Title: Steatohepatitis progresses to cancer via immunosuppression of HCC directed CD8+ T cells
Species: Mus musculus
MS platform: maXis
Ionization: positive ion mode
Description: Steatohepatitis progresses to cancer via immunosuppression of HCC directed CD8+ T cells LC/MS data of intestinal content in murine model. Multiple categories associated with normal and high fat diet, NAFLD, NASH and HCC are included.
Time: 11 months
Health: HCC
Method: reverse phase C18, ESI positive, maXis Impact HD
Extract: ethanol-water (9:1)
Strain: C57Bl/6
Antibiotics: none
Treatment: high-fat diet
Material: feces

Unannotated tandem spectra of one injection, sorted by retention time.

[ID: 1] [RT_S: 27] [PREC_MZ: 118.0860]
m/z Relative
85.0275 9
100.0744 27
101.0217 7
101.0613 34
118.0838 100
$$$$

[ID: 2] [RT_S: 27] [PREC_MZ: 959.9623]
m/z Relative
197.0907 9
597.3677 10
625.9395 14
638.0865 9
646.2538 12
667.9829 9
673.4786 11
695.9872 12
704.9816 12
959.9636 100
$$$$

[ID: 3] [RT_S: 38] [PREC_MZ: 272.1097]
m/z Relative
127.0924 12
130.0850 8
154.0447 13
167.8934 6
185.1316 14
203.9671 7
210.8926 9
236.0141 17
264.0852 16
272.1126 100
$$$$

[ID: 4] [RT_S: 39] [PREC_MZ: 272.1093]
m/z Relative
116.9327 12
130.0478 10
136.0672 13
167.0323 10
187.0179 10
214.1111 10
215.1298 9
230.9916 11
257.1102 13
272.1062 100
$$$$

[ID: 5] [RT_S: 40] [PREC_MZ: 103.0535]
m/z Relative
88.0233 11
103.0536 100
$$$$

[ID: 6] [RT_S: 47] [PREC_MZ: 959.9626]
m/z Relative
247.9272 13
496.4675 10
577.5943 10
578.1401 9
579.5100 10
670.9413 9
701.0630 11
776.5406 12
958.0181 14
959.9626 100
$$$$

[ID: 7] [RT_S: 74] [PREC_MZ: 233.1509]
m/z Relative
95.0861 12
106.0490 15
120.0848 17
132.1019 24
140.0052 12
187.1430 18
188.1522 27
216.0013 17
229.0717 13
233.1499 100
$$$$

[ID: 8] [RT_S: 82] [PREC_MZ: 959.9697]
m/z Relative
300.8428 17
481.7453 17
566.5859 15
687.6428 11
727.4820 15
755.0873 12
760.6361 12
772.5819 11
957.9000 11
959.9697 100
$$$$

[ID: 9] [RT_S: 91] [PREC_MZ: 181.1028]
m/z Relative
130.0641 46
132.0796 81
141.9569 44
143.0719 30
144.0828 54
159.0920 25
159.9695 79
173.0924 100
175.1199 34
181.1039 90
$$$$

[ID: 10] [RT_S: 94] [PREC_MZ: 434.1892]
m/z Relative
126.0547 12
201.0671 6
212.9776 8
233.1485 6
323.1505 9
352.2640 7
392.1800 6
416.1843 8
432.2158 14
434.1887 100
$$$$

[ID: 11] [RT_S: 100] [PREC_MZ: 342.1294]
m/z Relative
116.0692 100
118.0886 6
181.0616 11
187.1025 8
201.1256 9
209.0937 6
213.1236 6
227.1006 7
229.1227 8
244.1284 6
$$$$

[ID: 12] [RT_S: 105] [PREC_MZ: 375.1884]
m/z Relative
173.1275 21
213.1228 22
215.1382 44
216.1013 29
217.1207 26
244.0959 100
357.1815 23
357.2119 30
373.2079 35
375.1926 74
$$$$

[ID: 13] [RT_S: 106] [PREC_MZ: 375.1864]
m/z Relative
86.0963 43
110.0716 35
132.1002 39
215.1410 54
227.1752 34
244.0932 52
245.0736 50
373.1989 41
373.2198 37
375.1899 100
$$$$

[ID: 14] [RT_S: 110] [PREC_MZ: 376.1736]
m/z Relative
84.0430 33
132.1023 26
136.0733 21
217.0814 78
243.1334 27
245.0765 100
261.1263 27
329.1971 21
358.1738 22
376.1784 74
$$$$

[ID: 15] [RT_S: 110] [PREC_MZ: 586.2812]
m/z Relative
184.1032 17
294.1093 13
345.0468 10
355.1626 8
357.1784 13
380.1750 8
472.2308 17
568.2405 9
584.7312 12
586.2836 100
$$$$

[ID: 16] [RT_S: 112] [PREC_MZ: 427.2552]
m/z Relative
126.0554 6
183.1479 12
211.1429 28
215.1400 18
217.0918 6
217.1191 34
314.1725 38
315.1710 7
425.2447 7
427.2575 100
$$$$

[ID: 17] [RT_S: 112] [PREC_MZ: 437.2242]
m/z Relative
136.0733 28
138.0555 30
158.0894 20
187.1068 82
212.1079 19
354.1748 31
355.1864 19
380.2052 18
435.2357 19
437.2271 100
$$$$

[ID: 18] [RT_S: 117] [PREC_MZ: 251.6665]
m/z Relative
86.0950 100
87.0982 58
129.1008 77
130.0868 37
147.1118 57
173.0222 20
175.1183 43
215.1412 83
243.1326 45
244.1340 19
$$$$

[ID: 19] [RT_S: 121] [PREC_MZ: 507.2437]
m/z Relative
110.0726 7
116.0707 5
120.0785 6
136.0737 5
158.0947 5
209.1402 11
229.1536 10
504.2659 6
505.2551 5
507.2418 100
$$$$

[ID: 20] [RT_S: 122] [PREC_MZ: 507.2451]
m/z Relative
110.0726 16
157.0943 18
209.1416 13
217.1128 17
229.1573 15
373.1518 15
390.1752 16
504.2054 18
504.2867 13
507.2383 100
$$$$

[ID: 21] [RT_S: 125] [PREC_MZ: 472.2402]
m/z Relative
86.0957 9
155.0805 10
156.8642 7
186.0889 8
192.0990 8
201.1273 12
244.1277 100
245.1291 10
470.2941 7
472.2375 34
$$$$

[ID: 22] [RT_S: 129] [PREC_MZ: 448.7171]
m/z Relative
136.0758 36
147.1102 26
159.0901 55
215.1417 28
217.1177 100
440.1972 53
440.6998 40
446.2561 27
447.2044 28
448.7189 94
$$$$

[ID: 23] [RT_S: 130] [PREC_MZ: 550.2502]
m/z Relative
110.0701 7
120.0796 10
175.0864 10
187.1059 100
235.1075 19
288.1530 8
364.1440 6
532.2409 8
548.2878 6
550.2469 28
$$$$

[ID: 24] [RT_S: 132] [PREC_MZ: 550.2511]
m/z Relative
86.0957 21
120.0781 19
181.0986 15
187.1071 100
235.1055 25
270.1487 17
288.1549 18
548.2642 32
548.3030 16
550.2470 42
$$$$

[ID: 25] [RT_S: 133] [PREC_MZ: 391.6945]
m/z Relative
86.0974 36
110.0691 29
116.0692 43
120.0811 27
136.0762 33
187.1111 29
202.0818 39
304.1291 27
383.1926 58
391.6902 100
$$$$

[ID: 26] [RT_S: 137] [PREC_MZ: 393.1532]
m/z Relative
86.0966 73
120.0776 71
166.0616 94
211.1429 47
216.0881 57
234.1124 40
277.1151 45
300.1089 46
376.1978 52
393.1537 100
$$$$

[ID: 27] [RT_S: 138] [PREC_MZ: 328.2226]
m/z Relative
86.0956 15
136.0739 12
182.0469 7
183.1465 9
208.0303 17
211.1431 21
213.1601 17
215.1386 40
229.1550 8
328.2249 100
$$$$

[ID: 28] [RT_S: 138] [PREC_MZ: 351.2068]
m/z Relative
86.0942 37
102.0559 43
120.0109 100
123.0550 69
207.1116 49
208.1420 29
221.0898 33
236.1393 76
330.1714 27
351.2017 56
$$$$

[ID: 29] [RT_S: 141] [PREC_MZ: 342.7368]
m/z Relative
86.0954 100
87.0981 8
116.0703 15
147.1131 12
199.1816 53
200.1844 6
227.1758 41
228.1748 5
244.1666 46
342.7368 56
$$$$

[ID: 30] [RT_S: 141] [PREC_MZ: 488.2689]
m/z Relative
86.0951 28
102.0542 32
173.0938 23
215.1364 46
246.1418 38
371.1889 23
485.1792 23
486.2994 33
486.7357 25
488.2636 100
$$$$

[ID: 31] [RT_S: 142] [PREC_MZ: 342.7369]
m/z Relative
86.0960 100
87.0993 6
116.0712 8
130.0852 7
147.1100 8
199.1806 55
226.1571 8
227.1753 48
244.1646 59
342.7361 66
$$$$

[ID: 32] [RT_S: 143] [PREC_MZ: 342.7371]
m/z Relative
86.0959 100
116.0687 19
129.1003 15
130.0870 17
147.1130 23
199.1808 64
200.1917 11
227.1754 43
244.1670 43
342.7375 39
$$$$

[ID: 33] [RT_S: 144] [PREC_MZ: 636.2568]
m/z Relative
115.0829 9
169.0959 9
298.1208 12
349.1186 9
428.1649 10
504.4429 10
554.7475 8
633.3093 8
634.3450 8
636.2567 100
$$$$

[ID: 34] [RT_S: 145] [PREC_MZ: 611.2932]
m/z Relative
126.0557 74
138.0551 25
144.0642 25
157.0936 22
185.0904 38
186.0742 58
204.0890 100
213.0906 22
530.2702 26
530.7582 24
$$$$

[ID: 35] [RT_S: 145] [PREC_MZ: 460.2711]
m/z Relative
86.0969 68
104.0521 23
117.0998 21
187.0743 18
213.0864 21
225.1229 18
228.1402 19
247.1088 19
410.7333 25
460.2746 100
$$$$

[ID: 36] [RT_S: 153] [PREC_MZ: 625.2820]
m/z Relative
86.0951 14
120.0810 19
207.1120 75
208.1185 13
213.1238 12
235.1072 14
320.1287 13
415.2197 13
492.2422 11
625.2838 100
$$$$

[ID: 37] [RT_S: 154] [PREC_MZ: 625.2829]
m/z Relative
120.0792 18
141.1009 16
183.1493 17
207.1110 40
407.1589 16
408.1805 15
415.0527 14
622.0246 22
622.3036 16
625.2874 100
$$$$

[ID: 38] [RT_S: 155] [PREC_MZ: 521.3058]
m/z Relative
86.0960 33
175.1194 22
185.1311 45
314.1736 32
385.7265 21
429.2458 53
473.2813 28
512.3068 39
518.8031 20
521.3035 100
$$$$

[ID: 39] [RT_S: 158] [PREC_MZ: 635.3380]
m/z Relative
86.0961 8
195.1121 7
217.1170 28
314.1711 100
315.1734 11
391.2350 6
419.2251 7
427.2534 10
632.3089 10
635.3425 56
$$$$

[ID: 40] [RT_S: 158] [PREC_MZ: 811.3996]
m/z Relative
126.0523 25
186.0762 23
204.0867 82
274.0915 100
292.1070 41
366.1376 19
584.8176 30
585.3322 27
585.8309 19
751.4464 20
$$$$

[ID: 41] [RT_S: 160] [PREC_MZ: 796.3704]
m/z Relative
126.0561 15
198.0882 10
283.1003 16
300.1335 10
337.1487 12
477.2492 10
494.2561 11
792.3819 9
794.4645 10
796.3767 100
$$$$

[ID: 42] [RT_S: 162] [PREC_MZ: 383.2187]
m/z Relative
84.0458 16
104.0506 33
120.0809 27
129.1048 20
214.1532 25
233.1647 14
242.1480 14
243.0826 15
260.1070 16
383.2196 100
$$$$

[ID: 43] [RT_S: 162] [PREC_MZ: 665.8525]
m/z Relative
86.0954 17
126.0563 41
144.0638 22
186.0757 48
204.0867 100
215.1391 31
339.1685 15
366.1400 24
584.8338 22
662.3439 16
$$$$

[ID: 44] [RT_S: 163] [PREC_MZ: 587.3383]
m/z Relative
116.0729 17
215.1404 17
229.1453 17
244.0932 20
245.1299 17
357.1796 26
470.2613 30
584.2164 18
584.3664 18
587.3419 100
$$$$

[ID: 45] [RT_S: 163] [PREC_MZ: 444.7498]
m/z Relative
86.0957 76
116.0716 54
129.1039 90
143.0806 45
159.0900 100
187.1055 58
327.1644 46
327.2023 43
373.7069 74
442.2975 55
$$$$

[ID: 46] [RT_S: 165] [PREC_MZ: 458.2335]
m/z Relative
120.0805 91
155.1193 34
200.1387 40
228.1353 28
229.0683 42
229.1541 100
243.1698 51
341.2202 28
456.2791 52
458.2345 87
$$$$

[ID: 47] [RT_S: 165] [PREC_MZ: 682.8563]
m/z Relative
120.0799 18
183.1498 13
186.0786 14
211.1408 11
219.1520 34
317.2227 12
358.2042 9
413.1638 10
681.3267 11
682.8570 100
$$$$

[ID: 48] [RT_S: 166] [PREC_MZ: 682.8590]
m/z Relative
120.0818 42
193.0875 15
204.1366 26
219.1478 35
252.1109 16
254.1176 15
263.1039 16
584.3812 20
602.4549 16
682.8574 100
$$$$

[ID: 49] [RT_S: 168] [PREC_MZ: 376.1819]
m/z Relative
86.0934 29
116.0738 23
155.0687 19
182.0913 13
202.1253 14
232.0670 18
237.1481 17
355.1971 17
360.7084 15
376.1815 100
$$$$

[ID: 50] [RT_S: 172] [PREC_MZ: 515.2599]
m/z Relative
86.0971 59
104.0550 38
120.0797 37
147.1129 36
171.1127 67
199.1082 28
203.0972 24
215.1423 26
446.2571 26
515.2557 100
$$$$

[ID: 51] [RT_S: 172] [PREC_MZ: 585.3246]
m/z Relative
120.0821 25
155.0831 33
226.1214 38
265.1568 19
357.2119 100
358.2169 29
454.2272 28
582.3231 18
582.8014 17
585.3220 55
$$$$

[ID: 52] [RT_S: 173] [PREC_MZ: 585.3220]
m/z Relative
120.0806 23
127.0879 13
155.0825 22
226.1177 26
265.1505 13
357.2135 100
358.2188 19
454.2302 27
492.2761 13
585.3209 73
$$$$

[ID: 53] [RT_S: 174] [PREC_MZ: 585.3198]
m/z Relative
155.0822 14
203.1404 11
226.1196 21
357.2109 100
358.2120 16
454.2280 18
555.0232 11
582.3038 12
583.2838 7
585.3211 53
$$$$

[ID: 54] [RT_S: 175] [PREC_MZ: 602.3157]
m/z Relative
130.0464 8
183.1490 11
211.1428 22
213.1276 16
245.1320 11
336.6839 9
392.1821 17
489.2317 33
490.2215 9
602.3154 100
$$$$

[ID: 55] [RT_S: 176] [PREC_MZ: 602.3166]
m/z Relative
86.0965 14
120.0812 13
126.0550 20
183.1494 19
245.1333 13
246.1148 12
320.2090 13
392.1799 16
489.2292 24
602.3179 100
$$$$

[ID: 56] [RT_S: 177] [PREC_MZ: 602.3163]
m/z Relative
116.0700 10
183.1484 7
201.1196 7
211.1449 10
213.1245 10
295.1261 10
392.1815 10
399.1599 7
489.2325 27
602.3172 100
$$$$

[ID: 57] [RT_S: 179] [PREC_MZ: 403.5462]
m/z Relative
116.0676 35
120.0645 35
136.0748 74
183.1486 41
211.1482 49
215.1143 39
235.1454 100
316.1690 39
384.7225 34
395.2204 33
$$$$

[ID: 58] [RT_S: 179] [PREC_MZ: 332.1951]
m/z Relative
86.0947 56
120.0779 38
175.1192 34
181.1404 16
201.1227 100
202.1266 27
203.1298 25
229.1167 24
322.1877 73
323.1874 22
$$$$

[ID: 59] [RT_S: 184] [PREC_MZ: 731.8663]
m/z Relative
120.0799 14
136.0760 25
277.1510 25
420.2113 24
468.2768 20
647.3337 24
728.0272 14
729.3795 19
730.3585 20
731.8647 100
$$$$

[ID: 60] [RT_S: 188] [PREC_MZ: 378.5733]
m/z Relative
86.0938 23
120.0808 100
129.1027 11
197.1260 14
207.1111 12
219.1477 26
247.1430 31
286.1871 14
355.1864 13
376.1741 13
$$$$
